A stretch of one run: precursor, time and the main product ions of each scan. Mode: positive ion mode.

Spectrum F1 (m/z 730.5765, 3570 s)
<pre>
  392.3236,100%
  364.2845,61%
  339.3294,26%
  712.6393,24%
  367.3463,20%
  393.1175,7%
  365.1011,3%
</pre>

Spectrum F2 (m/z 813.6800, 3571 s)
<pre>
  184.0498,100%
  753.6069,30%
  628.6165,24%
  795.7583,11%
  754.6433,11%
  185.0072,6%
  629.5936,5%
  794.7227,4%
  752.6089,4%
</pre>

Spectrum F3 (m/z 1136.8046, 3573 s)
<pre>
  1118.8357,100%
  632.6763,24%
  1119.4635,12%
  650.6545,12%
  956.6882,5%
  1074.1879,5%
  974.8785,4%
</pre>

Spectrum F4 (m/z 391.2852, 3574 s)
<pre>
  279.0543,100%
  148.9245,97%
  113.0367,33%
  260.9795,24%
  166.9221,19%
  71.0908,12%
  373.2456,10%
  294.2519,5%
  292.3100,3%
</pre>

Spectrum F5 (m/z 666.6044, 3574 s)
<pre>
  311.2931,100%
  312.2965,34%
  310.2808,30%
  309.2769,30%
  184.0726,21%
  497.2690,8%
  100.1118,8%
  542.4891,8%
  313.2977,7%
  498.2744,7%
  554.3357,5%
  648.6166,5%
  329.2386,4%
  442.2112,4%
</pre>

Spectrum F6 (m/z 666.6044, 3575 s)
<pre>
  648.5747,100%
  631.6042,73%
  311.3268,72%
  649.6240,70%
  610.4454,69%
  603.6324,38%
  621.4711,33%
  312.2982,32%
  609.5231,27%
  310.3531,21%
  542.6450,19%
  554.4579,10%
  551.6571,8%
  561.6534,7%
  585.6462,6%
  608.5945,6%
  339.3907,6%
  368.3164,6%
  341.3747,6%
  184.0940,6%
  630.7892,5%
  606.4644,5%
  367.4101,5%
  369.4149,5%
  543.5055,5%
  657.7480,5%
  481.4105,4%
  519.0686,4%
  523.5500,4%
  366.3818,4%
  553.4974,4%
  632.6714,4%
  325.2871,4%
  564.4801,3%
  536.4464,3%
  607.6498,3%
</pre>

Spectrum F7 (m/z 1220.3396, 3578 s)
<pre>
  1185.3024,100%
  355.3606,37%
  576.8510,20%
  1202.6823,19%
  1160.0870,18%
  992.5659,17%
  503.2583,17%
  1105.8370,15%
  782.8286,15%
  849.7450,14%
  932.0511,13%
  1133.6471,12%
  1161.0692,12%
  631.3510,11%
  569.3788,11%
  264.9168,11%
  1098.5071,10%
  1158.0710,9%
  605.3672,9%
  964.7749,9%
  1184.1449,9%
  429.0988,8%
  723.8655,8%
  1109.0410,8%
  1017.6917,8%
  537.4517,7%
  1087.8468,7%
  405.3033,6%
  781.7402,6%
  763.8368,6%
  756.6108,6%
  963.5154,6%
  824.5139,6%
  928.8556,6%
  489.4005,6%
  942.7407,6%
</pre>

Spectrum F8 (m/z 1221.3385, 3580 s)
<pre>
  1187.7418,100%
  1188.4448,96%
  506.3294,23%
  1172.3708,22%
  1163.5521,21%
  429.2126,12%
  342.0692,11%
  522.0238,10%
  328.9987,10%
  327.9299,10%
  1177.1034,9%
  1186.6073,6%
  357.1026,5%
  431.0193,4%
  1041.6627,4%
</pre>

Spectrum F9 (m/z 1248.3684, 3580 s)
<pre>
  429.1723,100%
  341.0484,65%
  355.1897,59%
  430.1761,55%
  503.1120,54%
  281.0583,46%
  1186.3127,36%
  356.0787,26%
  446.3372,23%
  1185.6927,19%
  519.0912,18%
  504.1398,17%
  282.0603,15%
  342.0830,15%
  578.0159,14%
  1038.0422,14%
  324.8980,12%
  266.9676,11%
  752.6560,11%
  790.5066,10%
  1206.0403,10%
  371.0556,9%
  445.0719,9%
  874.0680,9%
  326.9069,9%
  415.0358,7%
  326.0070,7%
  774.4991,7%
  786.1399,6%
  370.2915,6%
  652.2095,5%
  1189.3438,5%
  929.6331,5%
  1191.1854,4%
  948.1803,4%
  578.8453,4%
</pre>

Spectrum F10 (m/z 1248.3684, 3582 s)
<pre>
  429.0861,100%
  355.1173,85%
  503.1490,54%
  281.0686,49%
  1185.4265,41%
  341.0571,39%
  371.0846,23%
  266.9925,14%
  519.2554,13%
  444.9974,12%
  1184.4354,12%
  415.0732,11%
  325.0412,9%
  724.8901,9%
  338.9942,7%
  881.8623,7%
  429.9418,6%
  577.1888,6%
  1201.9791,6%
  947.0715,6%
  355.7935,5%
  784.5479,5%
  326.9912,5%
  891.7970,5%
  870.6642,5%
  1230.0265,5%
  628.5045,4%
  651.2512,4%
  369.3034,4%
  1180.0914,3%
  956.8792,3%
  1168.6884,3%
  957.7860,3%
  358.7551,3%
  1115.9717,3%
  966.1189,3%
</pre>

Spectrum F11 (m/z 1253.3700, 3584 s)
<pre>
  1190.3439,100%
  431.0942,45%
  357.0947,45%
  505.2235,43%
  356.1941,36%
  429.1459,25%
  281.1164,23%
  375.0414,22%
  355.0491,20%
  432.2186,20%
  430.1105,19%
  1151.1975,18%
  502.9868,18%
  1236.7841,18%
  966.0759,17%
  345.0966,14%
  811.6366,14%
  372.0176,14%
  293.3248,13%
  282.0610,13%
  507.2151,12%
  343.0422,12%
  448.3397,12%
  1035.6309,11%
  342.1510,11%
  1192.0577,10%
  326.9020,10%
  506.2070,10%
  284.1107,9%
  655.2855,9%
  580.1357,8%
  445.3293,8%
  268.0574,8%
  341.0725,7%
  266.9041,7%
  1059.7858,7%
</pre>

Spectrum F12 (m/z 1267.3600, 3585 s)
<pre>
  1249.0350,100%
  1251.3768,74%
  942.9565,43%
  1224.1353,40%
  840.8529,26%
  1209.0558,26%
  839.6860,26%
  713.6512,26%
  706.3682,23%
  1179.1427,22%
  1192.7213,20%
  564.6427,20%
  270.2519,19%
  1010.8153,18%
  1217.8296,18%
  1153.0344,17%
  603.4082,17%
  498.1884,16%
  558.9049,16%
  849.0144,14%
  986.9366,14%
  995.6057,13%
  753.3816,13%
  896.5104,10%
  557.9745,9%
  1207.1012,9%
  707.4584,8%
  1112.9861,8%
  1236.3634,7%
  1074.0148,7%
  480.4157,5%
</pre>

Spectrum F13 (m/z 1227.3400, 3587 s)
<pre>
  1227.3933,100%
  1226.4348,10%
</pre>

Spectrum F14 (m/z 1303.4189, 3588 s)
<pre>
  997.8242,100%
  996.8353,75%
  1287.6135,24%
  1286.2174,23%
  881.9486,17%
  1012.8058,16%
  1037.9779,12%
  1243.8944,12%
  554.5914,11%
  1269.7068,9%
  999.0327,8%
  1245.9012,8%
  742.5961,8%
  652.3982,7%
  726.6390,6%
  781.5217,6%
  785.8307,6%
  1261.5878,5%
  1219.7767,5%
  842.8759,4%
  995.6780,4%
  857.6497,3%
</pre>

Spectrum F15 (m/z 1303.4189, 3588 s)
<pre>
  996.7942,100%
  995.9508,69%
  1012.9127,23%
  1285.9106,23%
  997.4474,15%
  942.6001,14%
  1133.0070,12%
  1284.9000,12%
  1125.9043,11%
  960.9838,11%
  801.8137,10%
  1037.9838,10%
  998.5693,9%
  629.6157,9%
  415.1812,8%
  1303.4174,8%
  1140.8915,8%
  541.7440,7%
  994.9403,7%
  742.7228,7%
  699.4735,7%
  1245.1069,7%
  1011.8882,7%
  331.1815,6%
  1081.0703,6%
  1259.2561,5%
  492.2746,5%
  834.7340,5%
  654.5968,4%
</pre>

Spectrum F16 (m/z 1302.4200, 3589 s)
<pre>
  994.7909,100%
  995.8234,43%
  1284.2822,26%
  1285.0490,11%
  673.5714,9%
  1242.8427,9%
  1117.4019,8%
  1018.8348,7%
  1203.0134,6%
  848.8712,6%
  783.5000,6%
  826.8444,6%
  1268.1456,5%
  571.6412,5%
  692.5298,5%
  1228.2050,5%
  1023.7419,5%
  772.5018,5%
  855.7170,4%
  1237.4102,4%
  1189.3685,4%
  810.8665,4%
  946.5095,4%
  777.4226,4%
  837.7284,4%
  812.7307,4%
  1282.6549,4%
  577.4388,4%
  786.0376,4%
  753.2799,4%
  1140.7039,4%
  1160.3463,4%
  1242.1476,4%
  1035.1635,4%
  734.6589,3%
  712.0378,3%
</pre>

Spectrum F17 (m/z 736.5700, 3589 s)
<pre>
  184.0725,100%
  185.0762,25%
  186.0769,11%
  124.9994,4%
</pre>

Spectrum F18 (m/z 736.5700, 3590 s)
<pre>
  184.0386,100%
  185.0161,32%
  612.6188,30%
  186.0243,14%
</pre>

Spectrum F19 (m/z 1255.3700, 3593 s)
<pre>
  1195.4813,100%
  1192.3331,80%
  810.7521,62%
  431.1417,50%
  1237.4631,46%
  653.7754,43%
  1197.0890,43%
  896.0780,38%
  433.2148,35%
  326.9642,29%
  1209.9774,28%
  372.2687,26%
  1207.4343,26%
  968.0549,23%
  505.2694,22%
  506.2328,22%
  654.9098,21%
  1204.0466,21%
  963.6820,21%
  1165.2396,20%
  813.0065,20%
  639.2192,19%
  1209.0133,18%
  343.0286,18%
  282.0709,17%
  772.8440,17%
  1240.1915,17%
  764.5776,17%
  344.0828,17%
  1067.6787,17%
  535.2874,17%
  1166.8199,17%
  270.0946,16%
  448.9324,16%
  356.9927,16%
  342.0865,15%
</pre>

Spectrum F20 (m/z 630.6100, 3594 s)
<pre>
  612.6152,100%
  611.6791,87%
  263.2140,34%
  262.2050,32%
  264.2281,27%
  265.2288,21%
  600.6575,15%
  599.6628,12%
  266.2229,6%
  613.3406,5%
  281.2317,4%
  280.2396,4%
  282.2594,3%
</pre>

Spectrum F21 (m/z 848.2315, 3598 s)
<pre>
  237.0637,100%
  311.1150,16%
  788.7208,15%
  371.1000,14%
  355.0945,13%
  445.1411,13%
  429.1213,11%
  789.6670,9%
  207.0699,8%
  707.6710,6%
  385.1313,6%
  459.1388,6%
  341.0465,5%
  533.2158,5%
</pre>

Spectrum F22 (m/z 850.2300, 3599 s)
<pre>
  237.0783,100%
  238.0786,24%
  239.0750,23%
  184.0725,11%
  223.0627,6%
</pre>

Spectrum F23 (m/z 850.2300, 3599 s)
<pre>
  237.0316,100%
  238.0093,33%
  239.0393,31%
  709.6670,19%
  708.6558,17%
  790.5881,15%
  311.0840,12%
  791.6143,10%
  371.1146,9%
  355.0770,9%
  206.9936,8%
  447.1560,8%
  373.1453,7%
  445.1086,7%
  429.2173,7%
  356.0801,7%
  313.0834,7%
  446.1243,6%
  357.0479,6%
  431.1460,6%
  312.1125,6%
  461.2013,5%
  459.1412,5%
  385.0483,4%
  184.0911,4%
  341.0361,4%
  763.6196,4%
  343.1319,4%
  546.4517,3%
  430.2051,3%
  372.1135,3%
  535.2406,3%
  208.1008,3%
  386.2062,3%
</pre>

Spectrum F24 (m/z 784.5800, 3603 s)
<pre>
  725.5895,100%
  601.5870,15%
  643.6949,12%
  724.6847,10%
  726.2877,4%
</pre>

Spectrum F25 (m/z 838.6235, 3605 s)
<pre>
  653.5786,100%
  778.6008,80%
  183.9812,38%
  779.6017,34%
  654.5620,12%
  756.5665,10%
  791.5720,8%
  777.6644,7%
  761.6555,5%
  652.6188,5%
  655.6542,5%
  780.5690,5%
</pre>

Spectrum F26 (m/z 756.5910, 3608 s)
<pre>
  697.5209,100%
  390.3014,30%
  420.3303,28%
  392.3146,23%
  573.5203,14%
  738.6006,13%
  364.2496,10%
  367.3591,9%
  365.2869,8%
  696.8817,6%
  615.6206,6%
  337.2780,6%
  698.3066,5%
  393.3257,5%
</pre>

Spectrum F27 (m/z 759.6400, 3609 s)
<pre>
  184.0181,100%
  618.6573,28%
  741.7012,15%
  661.6436,9%
  700.6226,7%
  184.9165,6%
</pre>

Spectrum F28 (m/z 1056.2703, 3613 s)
<pre>
  355.1082,100%
  371.0854,92%
  445.1949,86%
  429.2028,80%
  341.0598,74%
  356.1234,66%
  372.1089,60%
  267.0493,57%
  446.1919,54%
  430.1649,43%
  1039.9073,40%
  342.0672,39%
  281.0453,37%
  519.1697,35%
  1038.9744,26%
  282.0337,25%
  267.9121,25%
  250.9379,19%
  503.2498,19%
  520.2415,18%
  325.2198,16%
  996.9890,16%
  838.8435,15%
  982.8402,13%
  756.5712,12%
  784.7687,12%
  997.9578,12%
  1024.9407,11%
  805.7926,10%
  504.2063,10%
  373.3268,9%
  356.8655,9%
  968.9237,9%
  994.7357,9%
  593.2758,8%
  998.9906,8%
</pre>

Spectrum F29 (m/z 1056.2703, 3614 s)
<pre>
  355.0434,100%
  371.0774,98%
  445.1266,91%
  429.0920,58%
  281.0599,40%
  341.0561,38%
  266.9618,35%
  1038.1643,22%
  519.2350,21%
  996.0503,18%
  784.6219,17%
  325.0166,16%
  250.9636,16%
  503.2521,15%
  1039.1066,12%
  810.7178,10%
  577.4202,8%
  852.6775,7%
  995.2894,6%
  415.1154,5%
  356.0404,5%
  265.0685,5%
  444.3604,4%
  894.4943,4%
  666.6044,4%
  1009.9348,4%
  997.0145,4%
  997.9271,4%
  223.0555,4%
  840.5300,4%
  725.7200,4%
  756.7330,4%
  954.0579,4%
  431.1816,4%
  941.9319,4%
  835.7280,3%
</pre>

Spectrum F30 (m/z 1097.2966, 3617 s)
<pre>
  1079.8562,100%
  1081.0052,60%
  953.0052,41%
  1040.1914,32%
  1010.0225,28%
  911.1556,27%
  1054.8273,27%
  784.5422,27%
  1010.9666,24%
  782.7504,24%
  1081.9784,22%
  1038.2230,22%
  811.9518,18%
  840.2959,17%
  905.1456,17%
  996.0137,17%
  910.0376,16%
  1052.9015,16%
  880.7360,16%
  833.0330,16%
  1036.1195,15%
  1037.3804,15%
  1018.7333,15%
  651.5630,14%
  673.6713,14%
  941.7445,14%
  814.5920,14%
  962.4878,14%
  1038.8785,14%
  790.7844,13%
  835.8977,12%
  564.9708,12%
  851.6840,12%
  517.4376,12%
  841.3395,12%
  433.3253,11%
</pre>

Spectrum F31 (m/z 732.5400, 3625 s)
<pre>
  183.9986,100%
  591.5428,93%
  393.2542,13%
  714.6079,10%
  365.2692,8%
  392.2482,8%
  394.2677,7%
  364.2239,6%
  366.2332,5%
  592.2159,4%
</pre>

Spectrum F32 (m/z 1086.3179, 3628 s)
<pre>
  1038.2728,100%
  355.1543,35%
  430.0645,25%
  1052.4344,25%
  429.1454,23%
  356.1617,16%
  281.0373,16%
  503.1072,13%
  504.1830,11%
  371.2851,11%
  341.1106,11%
  445.1795,8%
  1037.1055,8%
  249.0537,6%
  577.2239,6%
  578.3812,6%
  1022.3630,5%
  520.5654,4%
  1051.7744,4%
  505.1538,4%
  281.7151,3%
</pre>

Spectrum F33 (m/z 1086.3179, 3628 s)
<pre>
  1037.2867,100%
  355.0156,65%
  503.1520,45%
  429.0784,42%
  1051.3123,27%
  1036.6200,22%
  281.0287,22%
  341.0575,16%
  371.0513,11%
  445.2144,11%
  267.0537,11%
  1021.2916,8%
  577.2532,7%
  415.1407,6%
  1068.0624,6%
  509.2910,4%
  815.4165,4%
  667.3966,3%
</pre>

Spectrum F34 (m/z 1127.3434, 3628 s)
<pre>
  1110.1091,100%
  1068.2496,88%
  429.1226,52%
  698.3137,34%
  1015.6097,32%
  809.8328,29%
  865.8303,27%
  1055.7029,25%
  838.7673,21%
  439.3420,19%
  521.4555,18%
  1029.1145,17%
  836.7629,17%
  920.7806,17%
  559.7930,16%
  1013.7537,16%
  480.4225,16%
  750.7827,15%
  581.3246,15%
  498.4814,15%
  281.0939,15%
  1063.7834,15%
  830.9656,14%
  842.7312,14%
  355.1121,14%
  417.8614,13%
  734.6670,13%
  600.1071,13%
  678.4309,13%
  949.0337,12%
  985.3556,12%
  966.8667,12%
  1069.2184,11%
  599.3910,10%
  740.9110,10%
  784.7897,9%
</pre>

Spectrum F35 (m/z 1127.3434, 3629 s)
<pre>
  1067.2374,100%
  1067.9318,61%
  1046.6543,54%
  1109.9958,50%
  1108.9896,49%
  1053.9492,48%
  522.4314,47%
  856.1582,42%
  811.7407,37%
  821.6597,37%
  1052.4669,33%
  577.4570,32%
  542.4596,31%
  1040.3801,30%
  954.2430,29%
  764.5629,28%
  835.9675,28%
  859.1405,27%
  866.9802,26%
  501.4187,26%
  712.5609,25%
  393.1984,23%
  997.7439,23%
  549.2122,23%
  1054.8228,22%
  1095.6610,22%
  807.5602,22%
  1069.0804,21%
  563.4146,20%
  572.4601,20%
  801.7290,20%
  1092.8381,20%
  771.2034,19%
  693.6245,18%
  470.4552,18%
  995.9132,18%
</pre>

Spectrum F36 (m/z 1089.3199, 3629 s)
<pre>
  1040.3464,100%
  1039.5403,57%
  355.1144,46%
  356.1126,24%
  430.2205,24%
  1054.5885,23%
  1053.8528,23%
  281.0948,22%
  429.1610,21%
  431.0314,20%
  357.1328,19%
  505.1829,16%
  1052.6228,15%
  1024.1160,10%
  506.2127,9%
  283.0533,8%
  343.1595,7%
  504.1329,7%
  1055.5664,7%
  267.0361,6%
  446.2441,6%
  447.1550,6%
  679.8781,5%
  835.8931,5%
  283.9294,4%
  371.1059,4%
  832.1504,4%
  999.9890,4%
  727.0494,4%
  248.9345,4%
  432.0118,4%
  697.6381,4%
  358.0668,4%
  1017.9681,4%
  577.1579,4%
  759.7277,4%
</pre>

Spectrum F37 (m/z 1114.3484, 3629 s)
<pre>
  354.9881,100%
  1069.7117,75%
  429.0983,66%
  1038.2308,55%
  504.1149,53%
  503.0964,47%
  356.0378,46%
  430.1323,32%
  281.0175,30%
  341.0161,29%
  1052.4277,24%
  281.9911,22%
  267.0152,20%
  445.1773,19%
  1037.4779,13%
  446.0703,13%
  371.0244,12%
  415.0463,9%
  342.0487,9%
  250.9626,9%
  799.8918,7%
  836.7783,7%
  1070.8007,6%
  860.6655,6%
  577.1885,6%
  799.0763,5%
  575.1959,5%
  368.9996,4%
  1015.4138,4%
  1097.8389,4%
  682.2676,4%
  790.5967,4%
  520.3151,4%
  324.8280,4%
  268.0221,4%
  295.1788,4%
</pre>

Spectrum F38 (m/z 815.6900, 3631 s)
<pre>
  184.0231,100%
  185.0073,19%
  797.7693,15%
  796.7612,13%
  185.9854,5%
</pre>

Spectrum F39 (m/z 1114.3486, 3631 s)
<pre>
  1068.6785,100%
  355.0841,53%
  429.1152,34%
  503.2307,28%
  281.1088,21%
  341.0704,18%
  1037.3295,14%
  1051.2728,13%
  371.1772,8%
  267.0469,7%
  1069.8658,6%
  577.1738,5%
  325.0433,4%
  1036.6638,4%
  445.2004,4%
  829.2380,3%
  799.2233,3%
</pre>

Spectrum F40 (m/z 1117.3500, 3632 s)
<pre>
  355.1218,100%
  1040.2943,60%
  1054.2822,54%
  356.1902,53%
  430.2205,49%
  357.1223,44%
  431.1145,40%
  429.2676,34%
  282.0936,29%
  504.1861,28%
  505.1341,25%
  281.0463,23%
  506.1777,23%
  503.1729,22%
  445.1323,21%
  267.1022,21%
  371.1620,20%
  358.1861,17%
  341.1076,17%
  432.0686,16%
  1071.8240,15%
  342.1124,14%
  579.2228,13%
  630.7356,13%
  343.0664,13%
  1098.9929,11%
  372.1609,11%
  283.0761,11%
  284.0694,10%
  519.0898,8%
  726.4332,7%
  955.3391,7%
  252.9831,7%
  612.7742,7%
  801.8674,7%
  447.1706,7%
</pre>

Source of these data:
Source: Mus musculus
Instrument: LTQ Orbitrap Velos
Method: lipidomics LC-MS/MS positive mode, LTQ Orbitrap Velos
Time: 4 days
Material: lung
Data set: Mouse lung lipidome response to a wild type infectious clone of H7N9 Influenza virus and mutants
